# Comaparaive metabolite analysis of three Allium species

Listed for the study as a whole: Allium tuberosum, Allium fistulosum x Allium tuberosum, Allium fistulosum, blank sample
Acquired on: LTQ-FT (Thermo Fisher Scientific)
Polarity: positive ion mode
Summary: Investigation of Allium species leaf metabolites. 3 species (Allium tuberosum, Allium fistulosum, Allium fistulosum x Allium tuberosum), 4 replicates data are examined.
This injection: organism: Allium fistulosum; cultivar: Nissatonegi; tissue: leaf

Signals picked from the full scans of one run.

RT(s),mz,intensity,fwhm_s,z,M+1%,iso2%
5,236.185,4.8e4,9,-,-,-
21,313.992,2.8e4,17,-,-,-
21,541.283,2.2e4,15,-,-,-
21,311.998,2.0e4,29,-,-,-
22,609.312,2.5e4,10,-,-,-
25,571.330,1.7e4,51,-,-,-
27,380.033,2.7e4,10,-,-,-
28,814.974,2.1e4,13,-,-,-
28,607.267,1.8e4,15,-,-,-
35,311.001,6.1e4,4,-,-,-
35,313.992,2.1e4,12,-,-,-
35,415.449,1.8e4,13,-,-,-
37,812.924,1.7e4,16,-,-,-
37,379.039,1.4e4,48,-,-,-
38,820.994,2.0e4,13,-,-,-
41,376.039,9.3e4,17,-,-,-
41,267.951,6.7e4,6,-,-,-
41,236.184,5.8e4,54,-,-,-
41,380.033,4.0e4,17,-,-,-
41,816.972,2.8e4,39,-,-,-
41,810.481,2.1e4,9,2,69,-
41,541.283,2.1e4,30,-,-,-
41,814.974,2.0e4,14,-,-,-
41,579.272,1.5e4,46,-,-,-
47,415.198,1.8e4,23,-,-,-
47,553.254,1.8e4,23,-,-,-
47,820.656,1.4e4,13,-,-,-
50,1102.670,2.1e4,188,-,-,-
51,265.954,9.2e4,41,-,-,-
51,540.948,7.7e4,6,-,-,-
51,313.992,3.2e4,28,-,-,-
51,553.932,2.7e4,15,-,-,-
51,829.374,2.3e4,48,-,-,-
51,1080.223,2.0e4,39,-,-,-
51,553.588,2.0e4,25,-,-,-
51,834.912,2.0e4,23,-,-,-
51,540.606,1.9e4,16,-,-,-
51,811.889,1.5e4,32,-,-,-
51,810.975,1.5e4,23,-,-,-
51,541.275,1.4e4,13,-,-,-
51,810.500,1.4e4,17,-,-,-
57,609.313,2.4e4,13,1,38,-
60,818.969,1.7e4,57,-,-,-
63,376.038,7.2e4,13,-,-,-
66,307.997,3.8e4,20,-,-,-
66,312.999,2.4e4,19,-,-,-
66,311.990,1.5e4,15,-,-,-
70,236.185,4.1e4,10,-,-,-
70,829.876,1.3e4,38,-,-,-
72,267.951,4.5e4,4,-,-,-
75,415.198,2.0e4,30,2,33,-
75,1116.563,1.4e4,23,-,-,-
75,818.399,1.3e4,38,-,-,-
75,1186.660,1.3e4,10,-,-,-
78,309.991,1.5e4,45,-,-,-
79,311.002,1.0e5,16,-,-,-
80,812.925,1.4e4,23,-,-,-
83,265.954,9.8e4,39,1,8,87
83,570.326,6.8e4,100,1,32,-
83,380.033,4.2e4,38,-,-,-
83,1101.666,3.2e4,102,-,-,-
83,548.272,2.5e4,11,-,-,-
83,415.450,2.5e4,10,-,-,-
83,811.457,2.3e4,10,-,-,-
83,821.408,2.2e4,61,2,59,-
83,810.478,2.2e4,19,1,39,-
83,811.943,2.1e4,10,-,-,-
83,553.254,1.5e4,19,3,88,-
83,1104.712,1.5e4,81,-,-,-
83,626.347,1.4e4,14,-,-,-
83,810.282,1.4e4,22,-,-,-
85,376.039,9.5e4,36,-,-,-
92,311.001,7.0e4,15,-,-,-
93,236.184,3.3e4,12,-,-,-
96,812.977,1.4e4,19,-,-,-
102,821.397,1.3e4,10,-,-,-
105,309.005,5.0e4,10,-,-,-
105,307.997,2.7e4,12,-,-,-
111,309.004,5.8e4,18,-,-,-
112,307.997,2.7e4,10,-,-,-
115,235.183,3.4e4,7,-,-,-
117,311.002,6.9e4,16,-,-,-
117,309.994,3.9e4,16,-,-,-
117,380.033,3.2e4,22,-,-,-
117,312.999,2.3e4,34,-,-,-
117,379.039,1.4e4,38,-,-,-
120,376.039,9.6e4,22,-,-,-
120,609.231,1.5e4,6,-,-,-
121,309.005,7.0e4,26,-,-,-
121,267.952,5.3e4,6,-,-,-
121,313.993,1.8e4,7,-,-,-
123,311.002,6.6e4,25,-,-,-
123,265.954,6.2e4,21,-,-,-
123,553.932,1.9e4,23,-,-,-
123,541.283,1.4e4,41,-,-,-
126,821.901,1.3e4,63,-,-,-
127,415.449,1.6e4,44,-,-,-
129,267.951,5.3e4,20,-,-,-
134,821.408,1.7e4,56,-,-,-
134,309.991,1.6e4,12,-,-,-
137,378.037,5.2e4,10,-,-,-
143,818.996,6.0e4,7,-,-,-
143,820.995,2.1e4,10,-,-,-
146,313.992,1.9e4,12,-,-,-
149,309.004,6.1e4,7,-,-,-
149,380.035,2.5e4,12,-,-,-
150,307.997,4.0e4,19,-,-,-
150,379.039,1.5e4,38,-,-,-
152,265.954,6.3e4,16,-,-,-
153,235.183,2.9e4,7,-,-,-
156,376.039,9.5e4,18,-,-,-
156,265.954,6.7e4,12,-,-,-
156,553.932,2.1e4,31,-,-,-
159,380.033,3.3e4,42,-,-,-
159,816.970,2.4e4,7,-,-,-
159,817.005,1.3e4,15,-,-,-
162,236.184,4.5e4,10,-,-,-
164,265.954,6.1e4,17,-,-,-
164,415.450,1.5e4,16,-,-,-
165,313.992,2.2e4,19,-,-,-
172,834.913,1.4e4,52,-,-,-
174,267.951,6.2e4,22,-,-,-
174,236.185,4.6e4,4,-,-,-
175,267.951,4.5e4,7,-,-,-
175,553.932,1.6e4,23,-,-,-
178,376.039,9.3e4,16,1,11,-
178,309.004,6.1e4,17,-,-,-
178,814.973,1.9e4,19,-,-,-
183,821.911,1.5e4,45,-,-,-
184,265.955,5.4e4,9,-,-,-
184,379.039,1.3e4,15,-,-,-
185,415.449,1.4e4,13,-,-,-
188,376.038,8.0e4,10,-,-,-
188,313.992,2.2e4,36,-,-,-
193,236.184,4.9e4,13,-,-,-
196,547.937,1.5e4,51,-,-,-
197,311.002,8.5e4,12,-,-,-
197,265.954,7.9e4,17,-,-,-
197,267.951,6.0e4,22,-,-,-
197,309.994,3.8e4,16,-,-,-
197,380.033,3.5e4,35,-,-,-
197,415.199,2.3e4,13,2,28,-
197,816.972,2.2e4,42,1,42,-
197,553.931,2.1e4,35,-,-,-
197,810.477,1.5e4,77,2,68,-
197,553.587,1.4e4,14,-,-,-
198,984.316,1.5e4,78,-,-,-
198,579.272,1.5e4,14,-,-,-
204,236.185,4.1e4,12,-,-,-
206,821.404,1.4e4,52,-,-,-
212,265.954,8.4e4,22,-,-,-
213,267.951,5.0e4,6,-,-,-
216,376.039,1.0e5,19,1,14,-
216,811.378,5.4e4,49,-,-,-
216,540.948,4.9e4,13,-,-,-
216,547.937,3.0e4,6,3,68,-
216,1102.670,2.4e4,46,-,-,-
216,834.914,2.3e4,16,-,-,-
216,1080.223,2.2e4,9,-,-,-
216,810.283,2.0e4,6,-,-,-
216,571.330,2.0e4,10,-,-,-
216,1217.605,1.9e4,6,1,55,-
216,541.283,1.9e4,16,-,-,-
216,553.254,1.9e4,30,3,65,-
216,415.198,1.8e4,7,-,-,-
216,810.977,1.8e4,9,-,-,-
216,1081.559,1.8e4,13,-,-,-
216,1185.654,1.8e4,74,-,-,-
216,811.889,1.7e4,39,-,-,-
216,821.906,1.6e4,22,-,-,-
216,540.605,1.6e4,13,-,-,-
216,415.449,1.5e4,19,-,-,-
216,480.985,1.5e4,46,-,-,-
216,1254.541,1.5e4,46,-,-,-
217,379.039,1.9e4,60,-,-,-
222,1253.538,1.6e4,33,-,-,-
223,309.990,1.6e4,15,-,-,-
227,236.184,4.4e4,14,-,-,-
229,309.004,6.3e4,14,-,-,-
230,821.403,1.8e4,43,-,-,-
233,265.954,5.6e4,10,-,-,-
235,310.002,4.0e4,6,-,-,-
235,415.199,1.5e4,26,-,-,-
236,311.001,7.5e4,17,1,8,-
236,313.992,2.9e4,14,-,-,-
236,1101.667,2.8e4,51,-,-,-
236,811.343,1.8e4,7,-,-,-
238,265.954,6.7e4,14,-,-,-
238,553.932,2.3e4,33,-,-,-
238,821.912,1.6e4,50,-,-,-
239,311.991,2.0e4,14,-,-,-
240,376.039,8.0e4,22,1,13,-
240,267.951,5.8e4,30,-,-,-
240,309.994,3.3e4,29,-,-,-
240,380.033,2.9e4,16,-,-,-
240,312.998,2.1e4,20,-,-,-
240,816.972,2.0e4,12,-,-,-
240,311.999,1.7e4,9,-,-,-
240,1114.520,1.5e4,17,-,-,-
242,236.184,4.7e4,14,-,-,-
242,235.183,3.7e4,6,-,-,-
245,265.955,5.6e4,10,-,-,-
245,236.185,4.5e4,7,-,-,-
249,610.276,9.9e4,17,-,-,-
249,415.449,1.4e4,23,-,-,-
258,235.179,4.2e4,12,-,-,-
262,818.996,6.5e4,10,-,-,-
262,267.952,5.6e4,12,-,-,-
264,376.038,7.5e4,7,-,-,-
264,821.411,2.2e4,13,-,-,-
264,830.896,1.4e4,79,-,-,-
265,376.039,9.4e4,16,-,-,-
265,814.973,2.2e4,23,-,-,-
265,1123.648,2.0e4,153,-,-,-
268,811.379,4.3e4,47,-,-,-
268,570.829,4.2e4,57,-,-,-
268,309.991,2.0e4,6,-,-,-
268,1185.655,2.0e4,10,-,-,-
270,829.877,1.7e4,17,-,-,-
270,579.272,1.4e4,80,-,-,-
273,816.971,2.2e4,23,-,-,-
275,376.039,8.6e4,18,-,-,-
275,236.184,4.7e4,15,-,-,-
275,311.998,1.5e4,13,-,-,-
277,307.997,3.2e4,22,-,-,-
281,267.951,5.2e4,13,-,-,-
281,380.033,3.0e4,31,-,-,-
281,415.199,1.9e4,16,-,-,-
287,311.002,6.0e4,6,-,-,-
287,816.971,2.2e4,10,-,-,-
290,821.900,1.4e4,22,-,-,-
292,816.959,1.4e4,10,-,-,-
295,311.998,1.7e4,9,-,-,-
296,380.033,2.6e4,12,-,-,-
297,1141.664,1.5e4,105,-,-,-
302,313.992,2.2e4,25,-,-,-
303,610.276,1.1e5,12,-,-,-
303,816.972,2.3e4,13,-,-,-
303,415.449,1.5e4,26,-,-,-
309,265.954,6.4e4,13,-,-,-
309,311.998,1.6e4,9,-,-,-
314,415.198,1.5e4,26,-,-,-
315,376.039,7.7e4,20,-,-,-
315,311.001,6.2e4,15,-,-,-
315,309.004,5.9e4,13,-,-,-
315,812.422,4.8e4,53,-,-,-
315,380.033,3.3e4,55,-,-,-
315,541.283,1.8e4,16,-,-,-
315,553.932,1.8e4,57,-,-,-
315,818.969,1.7e4,95,-,-,-
316,811.342,1.4e4,32,-,-,-
319,821.399,1.3e4,23,2,139,-
321,311.001,5.8e4,19,-,-,-
322,236.184,5.1e4,28,-,-,-
322,548.271,1.4e4,39,-,-,-
325,811.379,3.0e4,73,-,-,-
325,269.948,1.5e4,45,-,-,-
328,311.998,1.6e4,13,-,-,-
330,571.330,1.4e4,79,-,-,-
331,821.408,1.8e4,41,-,-,-
331,553.932,1.6e4,10,-,-,-
332,609.312,2.1e4,19,-,-,-
334,265.954,6.4e4,38,-,-,-
334,267.951,5.3e4,45,-,-,-
334,309.994,3.8e4,20,-,-,-
334,313.992,2.1e4,28,-,-,-
338,1119.732,1.4e4,189,-,-,-
344,236.184,4.5e4,31,-,-,-
346,1362.270,1.8e4,31,-,-,-
349,376.038,6.8e4,19,-,-,-
349,984.317,1.7e4,108,-,-,-
349,609.231,1.4e4,40,-,-,-
351,313.992,2.2e4,15,-,-,-
353,265.954,6.2e4,10,-,-,-
353,844.462,1.6e4,182,-,-,-
353,547.937,1.4e4,19,-,-,-
356,313.992,2.0e4,23,-,-,-
356,814.960,1.5e4,26,-,-,-
357,267.951,4.9e4,13,-,-,-
357,816.971,2.2e4,16,-,-,-
357,415.450,1.4e4,9,-,-,-
362,311.002,5.9e4,12,-,-,-
362,553.932,1.9e4,22,-,-,-
366,812.424,3.8e4,7,-,-,-
366,821.410,1.4e4,6,-,-,-
369,540.618,8.3e4,11,-,-,-
369,376.047,2.9e4,12,-,-,-
373,576.098,3.4e4,7,-,-,-
373,476.161,1.8e4,9,-,-,-
374,298.062,7.2e4,12,-,-,-
374,594.108,6.0e4,10,-,-,-
374,204.087,3.5e4,9,-,-,-
376,414.045,1.1e5,12,-,-,-
376,388.093,9.0e4,10,2,35,-
376,478.125,6.1e4,7,2,36,-
376,469.120,2.2e4,10,-,-,-
376,565.155,1.4e4,9,-,-,-
378,462.181,6.3e4,9,-,-,-
378,249.206,5.6e4,7,-,-,-
378,353.084,3.2e4,7,-,-,-
378,400.029,2.1e4,9,-,-,-
378,219.026,1.5e4,7,-,-,-
383,492.174,5.3e4,6,-,-,-
383,285.118,3.6e4,10,-,-,-
383,370.019,3.5e4,6,-,-,-
383,287.221,1.7e4,8,-,-,-
384,412.053,6.6e4,6,-,-,-
384,371.027,4.1e4,6,-,-,-
388,490.176,9.5e4,18,-,-,-
388,682.222,3.7e4,9,-,-,-
389,1142.416,8.6e4,7,-,-,-
389,157.097,6.4e4,9,-,-,-
389,364.269,4.7e4,9,-,-,-
393,847.292,7.9e4,9,1,34,-
393,1198.412,7.4e4,7,-,-,-
393,505.176,7.2e4,11,-,-,-
393,487.165,6.2e4,7,-,-,-
393,1189.405,5.3e4,7,-,-,-
393,1198.913,3.7e4,7,-,-,-
393,240.051,2.1e4,11,-,-,-
395,343.123,8.8e4,11,-,-,-
395,1396.427,4.1e4,9,2,96,-
395,702.238,2.7e4,13,-,-,-
397,541.642,1.1e5,11,2,41,-
397,1080.267,1.0e5,9,1,51,-
397,882.753,4.6e4,11,-,-,-
397,381.083,1.6e4,16,-,-,-
399,240.052,9.3e4,7,-,-,-
399,442.041,4.5e4,6,-,-,-
399,981.974,3.9e4,7,-,-,-
399,576.099,3.1e4,7,-,-,-
399,702.280,2.4e4,9,-,-,-
401,443.048,3.7e4,9,-,-,-
401,195.088,3.2e4,24,-,-,-
402,463.130,9.3e4,37,1,26,22
402,406.138,2.2e4,15,-,-,-
402,628.194,1.8e4,19,-,-,-
402,610.295,1.8e4,17,-,-,-
404,242.087,6.9e4,5,-,-,-
404,389.112,6.3e4,36,1,39,-
404,1101.694,5.9e4,15,1,76,25
404,315.093,5.0e4,29,-,-,-
404,522.203,2.2e4,6,-,-,-
406,380.032,1.0e5,30,-,-,-
406,811.417,7.8e4,15,-,-,-
406,537.149,5.6e4,43,1,31,-
406,265.972,5.5e4,10,-,-,-
406,195.088,4.1e4,10,-,-,-
406,377.041,3.8e4,26,-,-,-
406,311.977,3.1e4,8,-,-,-
406,1118.722,2.9e4,11,1,72,-
406,540.947,2.0e4,8,-,-,-
407,371.998,3.4e4,8,-,-,-
407,391.284,2.4e4,17,-,-,-
407,241.074,2.4e4,11,-,-,-
407,287.222,1.6e4,6,-,-,-
407,376.028,1.5e4,22,-,-,-
409,263.016,5.1e4,10,-,-,-
409,349.033,4.7e4,13,-,-,-
409,609.260,3.0e4,21,-,-,-
410,249.206,6.1e4,34,-,-,-
410,308.006,5.2e4,13,-,-,-
410,379.038,4.8e4,17,-,-,-
410,382.043,4.7e4,6,-,-,-
410,480.157,4.1e4,17,-,-,-
410,540.612,3.0e4,8,-,-,-
410,554.175,2.6e4,19,-,-,-
410,376.042,2.5e4,11,-,-,-
410,340.009,2.3e4,6,-,-,-
412,324.207,1.5e4,15,-,-,-
415,426.251,1.1e5,8,-,-,-
415,664.115,1.0e5,6,-,-,-
419,381.034,2.9e4,14,-,-,-
424,315.093,4.7e4,19,-,-,-
426,275.980,6.4e4,8,-,-,-
426,321.961,5.8e4,17,-,-,-
428,195.087,3.0e4,8,-,-,-
429,389.111,5.0e4,127,-,-,-
431,649.217,4.0e4,12,-,-,-
431,666.244,1.8e4,10,-,-,-
433,508.187,3.5e4,29,-,-,-
433,405.022,1.7e4,22,-,-,-
433,378.025,1.5e4,51,-,-,-
436,537.149,4.9e4,112,-,-,-
438,463.130,9.2e4,153,-,-,-
438,294.264,2.7e4,39,-,-,-
440,380.032,7.5e4,24,-,-,-
440,249.206,6.2e4,44,-,-,-
440,315.092,4.3e4,9,-,-,-
440,224.011,4.3e4,22,-,-,-
440,266.232,2.4e4,10,-,-,-
441,115.087,1.7e4,14,-,-,-
447,390.111,2.1e4,28,-,-,-
448,336.001,2.9e4,36,-,-,-
448,236.184,2.3e4,106,-,-,-
450,397.042,4.9e4,9,-,-,-
452,271.001,5.3e4,53,-,-,-
454,480.157,5.5e4,173,-,-,-
454,810.431,2.5e4,17,-,-,-
457,266.232,3.9e4,45,-,-,-
